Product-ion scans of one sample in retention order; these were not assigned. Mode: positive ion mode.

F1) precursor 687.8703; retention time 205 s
mass <- c(70.0650, 127.0870, 155.0826, 229.1564, 240.1460, 252.1365, 268.1432, 286.1800, 325.1650, 358.1864, 367.1991, 383.2318, 425.7229, 434.2369, 434.7350, 448.2328, 480.2837, 481.2872, 496.7595, 497.2602, 536.2952, 545.2852, 618.3142, 619.3121, 631.3257, 631.8313, 632.3291, 687.8693)
rel_int <- c(5, 2, 3, 14, 2, 4, 7, 3, 2, 2, 3, 7, 2, 5, 3, 2, 18, 6, 4, 2, 2, 2, 6, 2, 7, 5, 2, 100)

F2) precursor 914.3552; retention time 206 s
mass <- c(120.0818, 166.0875, 230.0787, 235.1082, 240.1000, 258.1102, 276.1357, 277.1205, 294.1469, 345.1060, 405.1804, 406.1720, 423.1895, 447.1622, 456.1377, 464.1787, 474.1615, 492.1756, 570.2658, 575.2159, 603.2057, 621.2156, 622.2192, 638.2444, 731.2663, 749.2759, 750.2725, 914.3541)
rel_int <- c(32, 24, 23, 16, 25, 25, 45, 69, 46, 100, 26, 19, 24, 17, 16, 31, 22, 44, 16, 15, 26, 68, 21, 17, 19, 63, 21, 93)

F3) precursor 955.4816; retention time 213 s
mass <- c(101.0712, 147.0782, 226.1195, 227.1024, 233.1267, 244.1308, 245.1328, 261.1239, 278.1529, 354.1758, 355.1627, 356.1606, 372.1914, 389.1820, 390.1867, 438.2403, 503.2585, 565.3061, 599.3242, 614.2943, 615.2961, 632.3072, 633.3082, 662.3223, 857.4178, 858.4216, 872.4659, 889.4780)
rel_int <- c(4, 11, 17, 6, 7, 100, 15, 7, 4, 6, 16, 4, 7, 24, 6, 4, 5, 5, 4, 9, 4, 10, 4, 6, 10, 6, 4, 6)

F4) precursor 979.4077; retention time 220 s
mass <- c(86.0971, 157.0990, 167.0832, 185.0932, 199.1833, 203.1407, 227.1781, 244.0946, 254.1147, 280.1670, 298.1783, 311.1740, 339.1686, 383.2676, 408.1895, 411.2619, 453.2107, 498.2942, 500.3097, 501.3153, 582.2542, 583.2541, 587.3422, 609.3225, 697.2819, 698.2793, 796.3490, 869.3347)
rel_int <- c(80, 16, 44, 33, 18, 100, 20, 22, 39, 43, 52, 31, 30, 21, 17, 31, 34, 17, 86, 26, 55, 19, 31, 20, 36, 17, 31, 24)

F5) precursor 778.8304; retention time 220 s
mass <- c(120.0814, 145.0622, 173.0572, 175.1204, 230.0792, 235.1098, 249.1232, 258.1100, 263.1046, 277.1195, 304.1637, 327.0951, 345.1060, 346.1096, 405.1762, 429.1285, 433.2064, 447.1535, 464.1804, 474.1623, 492.1750, 548.2322, 549.2350, 621.2172, 661.3179, 662.3188, 749.2772, 778.8287)
rel_int <- c(50, 16, 49, 34, 62, 20, 11, 11, 11, 19, 37, 13, 100, 18, 12, 11, 44, 19, 24, 10, 23, 81, 21, 21, 59, 19, 10, 19)

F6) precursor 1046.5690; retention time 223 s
mass <- c(226.1196, 318.1818, 341.1857, 415.2359, 420.2260, 438.2372, 439.2404, 484.2960, 512.2886, 513.2911, 535.2899, 536.2938, 537.2928, 609.3420, 610.3454, 614.3318, 632.3418, 633.3454, 634.3488, 706.3945, 729.3945, 730.3978, 731.4003, 876.4631, 877.4664, 931.5024, 932.5083, 1046.5686)
rel_int <- c(4, 4, 5, 5, 3, 22, 5, 3, 10, 3, 52, 14, 3, 11, 4, 5, 40, 14, 3, 4, 100, 38, 10, 13, 7, 6, 4, 82)

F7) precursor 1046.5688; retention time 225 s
mass <- c(195.1140, 226.1201, 318.1830, 341.1848, 415.2350, 420.2281, 438.2371, 439.2386, 484.2932, 512.2888, 513.2940, 517.2783, 535.2898, 536.2926, 609.3416, 610.3436, 614.3317, 632.3422, 633.3448, 706.3948, 729.3945, 730.3982, 731.4001, 876.4639, 877.4677, 931.5054, 932.5113, 1046.5682)
rel_int <- c(3, 3, 3, 5, 5, 3, 20, 5, 3, 10, 3, 3, 50, 14, 11, 4, 5, 40, 13, 4, 100, 43, 11, 14, 7, 6, 3, 88)

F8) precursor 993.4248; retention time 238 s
mass <- c(86.0954, 155.0816, 183.1503, 211.1448, 212.1470, 213.1626, 219.1348, 282.2155, 310.2138, 311.2181, 318.2048, 395.3011, 409.1716, 423.2989, 454.1997, 455.1795, 528.3380, 529.3425, 550.3232, 551.3269, 583.2426, 639.2045, 699.2521, 778.7816, 798.3072, 883.8617, 884.3508, 884.8569)
rel_int <- c(10, 15, 50, 88, 11, 27, 51, 19, 100, 21, 14, 16, 17, 21, 18, 19, 92, 37, 26, 10, 31, 11, 19, 10, 10, 14, 16, 13)

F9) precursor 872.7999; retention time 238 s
mass <- c(70.0646, 126.0558, 136.0764, 195.1142, 266.1531, 279.1345, 280.1385, 281.1386, 326.6799, 331.1794, 359.1739, 375.2029, 375.7037, 423.7335, 430.2453, 458.2397, 459.2430, 544.2756, 555.2932, 557.3098, 594.3263, 594.6556, 662.3687, 662.8639, 746.4082, 843.4650, 843.9642, 844.4621)
rel_int <- c(7, 6, 4, 11, 4, 100, 15, 4, 4, 8, 4, 6, 4, 4, 11, 16, 4, 8, 5, 4, 4, 5, 8, 8, 4, 6, 5, 4)

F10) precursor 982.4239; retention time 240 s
mass <- c(86.0969, 183.1501, 185.1658, 211.1452, 213.1606, 219.1345, 245.0777, 282.2184, 310.2132, 311.2165, 318.2039, 340.1506, 360.1057, 395.3038, 409.1728, 423.2969, 442.1579, 455.1783, 456.1814, 528.3397, 529.3427, 541.2236, 584.2208, 639.2032, 699.2454, 700.2509, 798.3151, 799.3126)
rel_int <- c(28, 32, 20, 64, 26, 79, 26, 10, 88, 18, 15, 16, 19, 11, 9, 27, 10, 50, 10, 100, 33, 19, 25, 11, 45, 14, 28, 10)

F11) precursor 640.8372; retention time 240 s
mass <- c(70.0654, 115.0865, 136.0768, 155.0820, 166.0866, 195.1140, 212.1398, 226.1190, 233.1303, 252.1354, 261.1245, 263.1397, 264.1428, 295.1776, 323.1718, 333.0641, 337.2246, 397.2169, 408.2599, 434.2755, 436.2566, 462.2716, 505.3141, 533.3073, 534.3107, 585.3024, 586.3043, 625.3328)
rel_int <- c(14, 3, 8, 4, 5, 4, 11, 9, 10, 6, 6, 100, 19, 4, 24, 7, 6, 3, 4, 6, 6, 8, 10, 21, 6, 13, 7, 5)

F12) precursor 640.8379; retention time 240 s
mass <- c(70.0654, 115.0879, 126.0555, 136.0761, 155.0823, 166.0870, 188.1082, 195.1132, 212.1398, 226.1197, 233.1303, 252.1355, 261.1251, 263.1403, 264.1433, 295.1775, 323.1725, 324.1745, 337.2263, 365.2192, 434.2768, 436.2567, 462.2722, 505.3146, 533.3091, 534.3120, 585.3032, 586.3059)
rel_int <- c(16, 4, 5, 12, 6, 7, 5, 5, 11, 11, 8, 8, 5, 100, 18, 6, 21, 4, 5, 5, 7, 7, 9, 13, 21, 6, 12, 5)

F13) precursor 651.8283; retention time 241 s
mass <- c(70.0651, 110.0705, 126.0552, 136.0764, 155.0826, 183.1489, 195.1151, 212.1412, 233.1297, 234.1334, 252.1357, 261.1234, 263.1399, 264.1427, 323.1729, 337.2234, 462.2710, 505.3113, 521.7695, 533.3066, 534.3098, 570.2960, 570.7969, 571.2991, 585.3005, 607.2860, 608.2842, 651.8259)
rel_int <- c(16, 4, 5, 59, 6, 4, 4, 7, 34, 6, 4, 18, 100, 14, 10, 5, 5, 5, 10, 11, 5, 29, 22, 9, 8, 11, 6, 7)

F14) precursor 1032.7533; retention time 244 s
mass <- c(101.0707, 136.0760, 166.0880, 183.1499, 198.1248, 211.1457, 226.1197, 227.1012, 233.1320, 244.1298, 265.1185, 267.1359, 292.1299, 355.1619, 374.2079, 389.1840, 390.1848, 430.1974, 517.2424, 614.2930, 615.2961, 645.3004, 758.3788, 758.8770, 759.3822, 856.4382, 856.9396, 857.4432)
rel_int <- c(25, 90, 36, 29, 18, 23, 100, 17, 22, 25, 25, 78, 25, 77, 20, 95, 21, 21, 27, 61, 19, 23, 38, 32, 22, 80, 80, 44)

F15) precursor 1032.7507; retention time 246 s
mass <- c(120.0815, 136.0769, 166.0867, 183.1482, 211.1444, 226.1201, 227.1062, 233.1297, 237.1264, 244.1295, 265.1189, 267.1343, 292.1289, 355.1598, 389.1813, 390.1858, 430.2000, 517.2385, 614.2914, 645.3007, 758.3683, 758.8806, 759.3826, 761.3303, 842.4358, 856.4401, 856.9344, 857.4398)
rel_int <- c(23, 97, 39, 31, 41, 92, 26, 26, 26, 30, 31, 93, 35, 67, 71, 31, 25, 34, 60, 30, 38, 33, 27, 27, 23, 100, 83, 53)

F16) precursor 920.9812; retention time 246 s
mass <- c(126.0548, 133.0609, 136.0764, 155.0804, 195.1124, 217.1351, 248.0872, 279.1027, 302.1509, 331.1770, 411.1514, 420.7251, 469.2450, 469.7500, 517.7748, 518.2743, 518.7772, 566.3026, 566.8034, 567.3049, 575.2968, 614.8236, 615.3287, 615.8274, 714.3746, 875.4545, 875.9573, 876.4745)
rel_int <- c(31, 25, 66, 18, 22, 15, 34, 15, 15, 15, 27, 22, 31, 15, 44, 19, 26, 37, 14, 14, 18, 100, 77, 38, 20, 32, 20, 23)

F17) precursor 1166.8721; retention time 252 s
mass <- c(136.0755, 166.0856, 183.1495, 211.1439, 226.1182, 237.1231, 265.1180, 267.1346, 292.1299, 355.1606, 374.2073, 389.1834, 420.1882, 430.1987, 517.2396, 565.2982, 614.2907, 615.2944, 645.2939, 686.3083, 728.3583, 886.3707, 887.3722, 905.4239, 1074.4819, 1075.4972, 1082.4946, 1083.4990)
rel_int <- c(74, 19, 30, 29, 85, 20, 24, 100, 22, 60, 25, 80, 20, 21, 24, 22, 55, 21, 27, 18, 23, 43, 21, 20, 48, 25, 73, 52)

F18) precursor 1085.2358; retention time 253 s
mass <- c(70.0654, 126.0547, 136.0752, 195.1142, 279.1341, 280.1401, 394.2056, 544.2740, 548.2847, 548.7841, 596.8089, 597.3109, 645.3321, 702.3582, 836.4285, 885.4786, 933.9975, 934.4974, 935.0043, 982.5238, 983.0214, 983.5204, 1031.0499, 1032.0560, 1079.5685, 1080.0759, 1080.5734, 1081.0961)
rel_int <- c(13, 13, 18, 15, 100, 16, 21, 19, 37, 13, 37, 31, 23, 14, 13, 16, 23, 24, 12, 18, 27, 22, 12, 14, 41, 61, 37, 14)

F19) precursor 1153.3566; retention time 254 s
mass <- c(70.0654, 126.0550, 167.1183, 195.1138, 279.1343, 280.1380, 544.2763, 641.3259, 662.3635, 818.0941, 818.4285, 835.4328, 836.4327, 837.4420, 850.4449, 875.4622, 875.9591, 885.4684, 885.9709, 933.9906, 934.5013, 982.5222, 983.0220, 983.5229, 1079.5735, 1080.0754, 1080.5778, 1081.0804)
rel_int <- c(5, 4, 4, 5, 100, 14, 9, 5, 6, 4, 4, 10, 5, 4, 5, 5, 5, 6, 7, 4, 6, 8, 6, 5, 12, 15, 8, 5)

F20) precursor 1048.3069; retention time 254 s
mass <- c(70.0644, 126.0547, 195.1146, 279.1346, 280.1369, 302.1521, 323.1712, 474.2490, 544.2761, 662.3636, 662.8626, 702.3582, 835.4316, 843.4575, 843.9633, 940.5076, 941.0125, 941.5108, 965.9988, 966.5031, 982.5201, 983.0219, 1006.5429, 1007.5485, 1015.5344, 1016.0344, 1016.5337, 1024.5223)
rel_int <- c(6, 8, 10, 100, 14, 9, 11, 9, 8, 11, 7, 8, 7, 9, 8, 15, 16, 12, 5, 6, 8, 8, 18, 11, 17, 20, 8, 6)

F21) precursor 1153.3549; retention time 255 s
mass <- c(70.0656, 167.1179, 195.1127, 279.1339, 280.1381, 544.2763, 641.3267, 662.3615, 662.8626, 818.0967, 818.4247, 835.4292, 836.4385, 837.4454, 850.4460, 850.7789, 875.4592, 875.9632, 885.4733, 885.9715, 934.4983, 982.5183, 983.0237, 983.5258, 1079.5714, 1080.0762, 1080.5754, 1081.0781)
rel_int <- c(5, 4, 5, 100, 14, 10, 5, 7, 4, 5, 5, 10, 4, 6, 5, 5, 6, 5, 7, 5, 5, 7, 8, 4, 10, 16, 10, 4)

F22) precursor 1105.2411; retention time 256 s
mass <- c(167.1184, 195.1137, 264.1712, 279.1345, 376.1870, 377.1898, 473.2388, 474.2419, 570.2917, 571.2936, 667.3434, 668.3463, 714.3784, 714.8795, 764.3972, 785.0702, 817.7592, 818.0936, 818.4279, 850.1082, 850.4424, 850.7791, 861.4473, 862.4510, 863.4531, 875.4625, 875.9598, 1105.2407)
rel_int <- c(11, 14, 10, 22, 91, 21, 100, 27, 61, 19, 60, 23, 16, 13, 11, 11, 16, 20, 16, 15, 17, 11, 68, 32, 9, 12, 10, 15)

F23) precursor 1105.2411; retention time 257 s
mass <- c(70.0651, 167.1184, 195.1133, 264.1714, 279.1341, 376.1866, 377.1901, 473.2387, 474.2421, 570.2908, 571.2955, 667.3437, 668.3459, 714.3781, 714.8810, 764.3937, 785.0692, 817.7584, 818.0950, 818.4265, 850.1102, 850.4455, 861.4494, 862.4506, 863.4545, 875.4619, 875.9626, 1105.2399)
rel_int <- c(10, 13, 13, 14, 28, 95, 22, 100, 22, 62, 18, 57, 21, 16, 11, 10, 10, 13, 22, 13, 11, 14, 62, 30, 10, 14, 13, 13)

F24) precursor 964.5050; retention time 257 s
mass <- c(126.0553, 167.1184, 195.1135, 217.1322, 264.1734, 279.1343, 302.1499, 323.1708, 331.1761, 376.1866, 377.1893, 400.2126, 448.7357, 458.2367, 473.2388, 474.2432, 503.7753, 504.2750, 570.2930, 571.2944, 664.8577, 667.3448, 668.3475, 702.3606, 725.3728, 764.3947, 861.4448, 862.4507)
rel_int <- c(19, 15, 24, 11, 13, 38, 22, 32, 15, 100, 26, 14, 11, 17, 88, 43, 13, 13, 55, 21, 13, 62, 22, 17, 13, 13, 52, 26)

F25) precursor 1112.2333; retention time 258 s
mass <- c(167.1175, 195.1111, 217.1369, 279.1337, 376.1866, 377.1898, 473.2396, 474.2447, 570.2898, 571.2986, 667.3397, 668.3470, 714.3756, 714.8719, 764.4066, 785.0679, 817.7607, 818.0910, 818.4264, 850.4446, 850.7809, 861.4492, 862.4495, 863.4573, 875.4532, 1104.9108, 1105.2380, 1112.2345)
rel_int <- c(4, 4, 4, 9, 25, 4, 29, 9, 21, 8, 14, 9, 5, 3, 4, 4, 4, 6, 4, 3, 4, 23, 11, 3, 5, 4, 6, 100)

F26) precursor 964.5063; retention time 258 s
mass <- c(70.0652, 120.0805, 126.0551, 155.0820, 195.1127, 212.1034, 264.1708, 279.1343, 302.1501, 303.1543, 323.1711, 331.1753, 376.1874, 377.1902, 430.2449, 456.2267, 458.2393, 473.2392, 474.2404, 503.7760, 504.2811, 570.2895, 571.2965, 667.3411, 668.3465, 702.3604, 861.4506, 862.4514)
rel_int <- c(21, 12, 25, 19, 34, 12, 13, 40, 24, 12, 42, 24, 100, 26, 16, 13, 20, 86, 32, 12, 15, 43, 24, 55, 23, 21, 49, 27)

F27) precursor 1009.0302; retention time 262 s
mass <- c(70.0653, 126.0556, 155.0810, 167.1181, 195.1131, 212.1034, 217.1353, 279.1342, 280.1376, 302.1518, 323.1729, 331.1782, 456.2217, 544.2731, 575.2970, 662.3656, 662.8621, 702.3536, 843.4573, 843.9600, 850.4401, 851.4481, 885.4684, 940.5115, 941.0139, 941.5146, 982.5226, 983.0200)
rel_int <- c(11, 14, 9, 8, 17, 10, 9, 100, 16, 18, 10, 9, 8, 11, 13, 15, 13, 11, 13, 11, 23, 10, 8, 23, 24, 17, 20, 15)

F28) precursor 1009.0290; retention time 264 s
mass <- c(70.0659, 126.0548, 155.0815, 167.1179, 195.1132, 274.1552, 279.1343, 280.1372, 302.1504, 323.1721, 331.1726, 456.2237, 533.3068, 575.2950, 662.3630, 662.8640, 702.3604, 843.4542, 843.9595, 850.4437, 851.4410, 885.9694, 940.5123, 941.0138, 941.5114, 982.5229, 983.0256, 983.5258)
rel_int <- c(8, 15, 12, 8, 16, 8, 100, 15, 24, 9, 8, 8, 9, 14, 16, 9, 10, 11, 10, 20, 9, 10, 21, 23, 18, 16, 14, 9)

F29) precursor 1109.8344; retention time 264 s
mass <- c(126.0550, 167.1182, 195.1129, 226.1181, 264.1739, 323.1697, 341.1828, 394.2090, 420.2254, 438.2332, 439.2394, 517.2759, 535.2873, 536.2854, 548.2860, 548.7843, 557.3055, 596.8104, 597.3137, 614.3289, 632.3372, 633.3408, 729.3914, 730.3939, 732.3768, 876.4546, 1095.5566, 1096.5625)
rel_int <- c(19, 17, 20, 29, 16, 30, 19, 16, 16, 63, 20, 16, 70, 17, 34, 18, 21, 33, 18, 38, 55, 21, 100, 44, 22, 22, 88, 57)

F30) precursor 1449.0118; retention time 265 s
mass <- c(195.1133, 226.1203, 264.1708, 341.1830, 420.2246, 438.2346, 439.2376, 517.2760, 535.2872, 536.2906, 614.3281, 615.3310, 632.3392, 633.3417, 729.3912, 730.3946, 731.3964, 876.4587, 877.4623, 1258.6608, 1258.9989, 1259.3295, 1259.6646, 1260.0005, 1444.4303, 1444.7670, 1445.1012, 1449.0107)
rel_int <- c(3, 5, 4, 6, 5, 24, 6, 5, 42, 12, 15, 5, 29, 10, 100, 41, 10, 11, 6, 3, 8, 7, 6, 4, 3, 4, 3, 3)

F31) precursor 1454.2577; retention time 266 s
mass <- c(126.0553, 226.1194, 264.1729, 323.1715, 341.1828, 420.2240, 438.2343, 439.2390, 517.2741, 535.2870, 536.2892, 537.2912, 614.3285, 615.3295, 632.3388, 633.3428, 696.3666, 729.3906, 730.3948, 731.3948, 732.3961, 876.4595, 877.4637, 1226.6383, 1259.0055, 1259.3379, 1259.6648, 1454.2588)
rel_int <- c(5, 6, 5, 4, 7, 6, 31, 12, 5, 43, 18, 5, 16, 7, 30, 14, 6, 100, 52, 18, 6, 12, 6, 5, 6, 7, 6, 80)

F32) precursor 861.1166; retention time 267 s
mass <- c(126.0559, 129.1032, 136.0757, 155.0820, 195.1137, 217.1366, 279.1342, 302.1501, 323.1722, 331.1779, 376.1875, 377.1912, 400.2100, 401.2188, 456.2247, 458.2391, 473.2390, 474.2435, 533.3091, 570.2930, 571.2954, 575.2994, 667.3439, 668.3555, 696.3702, 697.3736, 702.3620, 764.3963)
rel_int <- c(24, 18, 14, 20, 32, 33, 48, 41, 23, 22, 83, 25, 14, 22, 17, 15, 100, 28, 22, 52, 21, 19, 81, 40, 92, 38, 21, 18)

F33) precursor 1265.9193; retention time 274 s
mass <- c(167.1188, 195.1145, 264.1718, 302.1519, 341.1853, 420.2239, 438.2359, 439.2364, 535.2873, 536.2917, 614.3298, 615.3314, 632.3400, 633.3450, 662.3633, 662.8618, 696.3704, 697.3740, 729.3923, 730.3967, 731.3993, 860.4476, 876.4576, 1018.5352, 1024.5255, 1025.5238, 1121.5884, 1121.9220)
rel_int <- c(9, 10, 9, 10, 11, 11, 42, 10, 54, 18, 20, 10, 34, 14, 11, 9, 41, 17, 100, 46, 11, 10, 12, 14, 20, 13, 12, 10)

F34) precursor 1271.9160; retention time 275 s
mass <- c(126.0555, 155.0827, 195.1138, 226.1197, 233.1307, 302.1500, 438.2343, 439.2408, 535.2898, 614.3323, 632.3412, 696.3707, 697.3762, 702.3633, 729.3922, 730.3970, 860.4470, 1018.5318, 1024.5233, 1025.5271, 1056.5562, 1056.8900, 1057.2253, 1121.2527, 1121.5928, 1121.9248, 1122.2610, 1122.5972)
rel_int <- c(23, 18, 29, 21, 18, 17, 45, 16, 52, 22, 29, 87, 36, 17, 100, 43, 23, 31, 29, 16, 22, 34, 28, 41, 76, 66, 47, 27)

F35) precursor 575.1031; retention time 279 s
mass <- c(91.0540, 110.0715, 119.0481, 129.1015, 133.0609, 136.0764, 137.0796, 180.0913, 202.0804, 212.0644, 231.0625, 231.1305, 233.0914, 250.1216, 251.1045, 279.1009, 379.1792, 440.2431, 446.2173, 468.7636, 493.2184, 517.2395, 537.3024)
rel_int <- c(8, 17, 14, 9, 10, 100, 8, 4, 4, 4, 5, 6, 5, 6, 5, 4, 4, 5, 4, 6, 4, 4, 5)

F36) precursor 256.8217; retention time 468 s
mass <- c(74.0609, 88.0751, 102.0913, 116.1079)
rel_int <- c(42, 100, 56, 41)

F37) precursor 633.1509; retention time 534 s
mass <- c(149.0458, 207.0337, 223.0642, 224.0647, 225.0576, 227.0423, 266.9988, 268.9977, 283.0539, 285.0102, 286.0092, 287.0103, 299.0599, 300.0639, 301.0616, 355.0711, 356.0721, 357.0710, 358.0715, 359.0278, 359.0705, 360.0368, 361.0260, 372.1057, 373.0990, 374.0995, 431.0938, 633.1501)
rel_int <- c(1, 1, 4, 2, 2, 1, 2, 2, 2, 4, 2, 4, 2, 2, 3, 6, 5, 10, 2, 1, 1, 1, 3, 1, 3, 1, 1, 100)

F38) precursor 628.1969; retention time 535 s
mass <- c(73.0480, 149.0451, 167.0558, 207.0328, 223.0650, 224.0666, 225.0453, 226.0434, 266.9995, 281.0526, 282.0529, 285.0109, 286.0111, 287.0056, 299.0641, 300.0648, 301.0604, 341.0179, 342.0215, 355.0712, 356.0728, 357.0696, 358.0665, 359.0306, 360.0338, 371.0997, 372.1050, 429.0869)
rel_int <- c(9, 14, 6, 11, 49, 13, 23, 7, 24, 29, 8, 43, 11, 5, 43, 11, 6, 10, 5, 100, 43, 29, 5, 26, 8, 14, 12, 7)

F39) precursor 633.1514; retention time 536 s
mass <- c(223.0650, 227.0466, 285.0159, 301.0591, 355.0670, 356.0725, 357.0727, 431.0902, 631.5224, 633.1492)
rel_int <- c(6, 3, 3, 5, 5, 3, 10, 4, 3, 100)

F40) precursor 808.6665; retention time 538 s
mass <- c(95.0844, 139.1141, 146.9820, 184.0740, 185.0758, 186.0780, 207.9997, 284.2968, 349.2706, 361.2755, 603.5450, 604.5419, 624.5049, 625.5156, 626.5199, 627.5443, 628.5352, 632.6328, 633.6366, 650.6495, 749.5189, 750.5184, 750.5773, 752.5977, 753.6122, 754.5855, 769.6032, 808.6652)
rel_int <- c(1, 1, 8, 91, 5, 1, 9, 3, 1, 2, 3, 3, 1, 3, 2, 1, 1, 11, 3, 3, 5, 2, 2, 3, 1, 2, 1, 100)

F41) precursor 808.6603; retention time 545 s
mass <- c(86.0970, 123.1191, 125.0012, 146.9825, 184.0746, 185.0784, 207.9984, 284.2925, 337.2758, 339.2967, 349.2712, 361.2787, 421.2365, 457.2294, 603.5473, 604.5386, 605.5511, 623.5034, 625.5209, 626.5142, 627.5314, 632.6348, 633.6404, 650.6492, 749.5145, 750.5239, 752.5779, 808.6646)
rel_int <- c(4, 2, 1, 11, 94, 3, 12, 2, 1, 2, 2, 1, 1, 1, 2, 2, 3, 3, 9, 4, 3, 4, 2, 4, 5, 4, 2, 100)

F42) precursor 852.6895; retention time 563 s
mass <- c(140.0700, 146.9829, 184.0741, 185.0782, 282.2814, 283.0185, 284.8166, 300.2840, 318.2986, 616.5776, 671.5002, 676.6620, 677.6639, 694.6701, 850.0839, 850.6664, 852.6891)
rel_int <- c(1, 2, 28, 2, 2, 2, 1, 2, 1, 1, 1, 3, 2, 2, 1, 1, 100)

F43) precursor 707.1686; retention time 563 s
mass <- c(149.0448, 184.0748, 223.0641, 224.0653, 225.0438, 269.0013, 281.0539, 283.0482, 285.0119, 286.0099, 287.0080, 299.0615, 300.0655, 301.0596, 343.0160, 355.0741, 356.0697, 357.0683, 358.0680, 359.0247, 360.0291, 361.0261, 362.0267, 371.1024, 372.1013, 373.1003, 431.0901, 707.1689)
rel_int <- c(2, 8, 5, 2, 2, 1, 3, 1, 2, 1, 1, 4, 1, 2, 1, 5, 6, 9, 2, 2, 2, 2, 1, 2, 1, 1, 2, 100)

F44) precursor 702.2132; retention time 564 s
mass <- c(149.0453, 167.0584, 184.0736, 223.0636, 224.0648, 225.0438, 267.0000, 281.0536, 282.0515, 285.0106, 287.0101, 297.0825, 299.0629, 300.0658, 301.0585, 341.0196, 343.0181, 355.0714, 356.0717, 357.0694, 358.0678, 359.0292, 360.0301, 371.1028, 372.1030, 429.0905, 431.0882, 445.1240)
rel_int <- c(12, 9, 65, 40, 12, 20, 16, 24, 8, 32, 7, 8, 36, 9, 6, 17, 7, 100, 44, 17, 11, 37, 12, 19, 15, 27, 7, 7)

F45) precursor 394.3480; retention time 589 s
mass <- c(125.0213, 134.0964, 184.0754, 184.8875, 264.2679, 394.3486)
rel_int <- c(5, 20, 8, 10, 6, 100)

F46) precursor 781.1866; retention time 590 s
mass <- c(73.0469, 146.9825, 149.0453, 184.0744, 223.0661, 224.0656, 225.0580, 281.0532, 285.0107, 299.0643, 300.0641, 301.0619, 341.0226, 342.0191, 343.0156, 355.0719, 356.0709, 357.0695, 358.0672, 359.0318, 360.0297, 361.0247, 372.1044, 373.1004, 429.0900, 431.0935, 599.4928, 781.1872)
rel_int <- c(3, 3, 2, 18, 6, 2, 2, 3, 5, 6, 4, 4, 2, 2, 2, 11, 10, 8, 2, 4, 3, 4, 2, 3, 2, 3, 2, 100)

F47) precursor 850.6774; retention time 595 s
mass <- c(184.0745, 283.2838, 355.0723, 661.6044, 662.6154, 667.6431, 669.4833, 793.4957, 794.5073, 795.5046, 850.6737)
rel_int <- c(6, 1, 2, 1, 3, 2, 1, 1, 4, 2, 100)

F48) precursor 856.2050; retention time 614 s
mass <- c(223.0648, 224.0619, 281.0513, 285.0094, 287.0100, 299.0633, 300.0643, 301.0614, 341.0218, 343.0173, 355.0728, 356.0717, 357.0679, 358.0708, 359.0291, 359.0742, 360.0301, 361.0267, 371.1021, 372.1029, 373.0972, 429.0924, 430.0890, 431.0929, 447.1234, 718.4720, 795.5056, 856.2062)
rel_int <- c(4, 2, 3, 5, 3, 4, 4, 3, 2, 2, 10, 11, 15, 6, 4, 3, 4, 4, 4, 3, 3, 2, 2, 5, 2, 3, 2, 100)

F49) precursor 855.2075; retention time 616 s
mass <- c(149.0446, 223.0654, 225.0462, 281.0516, 282.0532, 285.0096, 286.0119, 287.0049, 297.0850, 299.0628, 300.0636, 301.0602, 341.0171, 355.0711, 356.0732, 357.0679, 358.0673, 359.0327, 360.0310, 361.0253, 371.1006, 372.1044, 373.1006, 429.0919, 430.0879, 431.0840, 794.5066, 855.2056)
rel_int <- c(3, 10, 4, 7, 4, 5, 6, 3, 3, 11, 5, 6, 6, 25, 23, 18, 6, 5, 7, 6, 6, 6, 9, 4, 7, 6, 3, 100)

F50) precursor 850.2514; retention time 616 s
mass <- c(149.0478, 223.0663, 224.0686, 225.0508, 266.9987, 281.0524, 285.0116, 297.0840, 299.0622, 300.0599, 301.0590, 341.0201, 342.0193, 355.0720, 356.0710, 357.0699, 359.0316, 360.0288, 371.1013, 372.1039, 373.0894, 429.0895, 430.0931, 431.0887, 445.1197, 446.1194, 794.5034, 848.6838)
rel_int <- c(6, 34, 9, 7, 11, 24, 17, 12, 29, 10, 6, 8, 9, 100, 38, 19, 34, 12, 37, 11, 13, 26, 16, 12, 7, 7, 10, 18)

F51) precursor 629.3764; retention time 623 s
mass <- c(264.2722, 585.5390, 627.5341, 629.3724)
rel_int <- c(4, 6, 5, 100)

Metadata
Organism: Homo sapiens
Instrument: maXis
Time: time point 4
Material: saliva
Method: Vials
Extract: methanol
Data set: SEED - Saliva Metabolomics
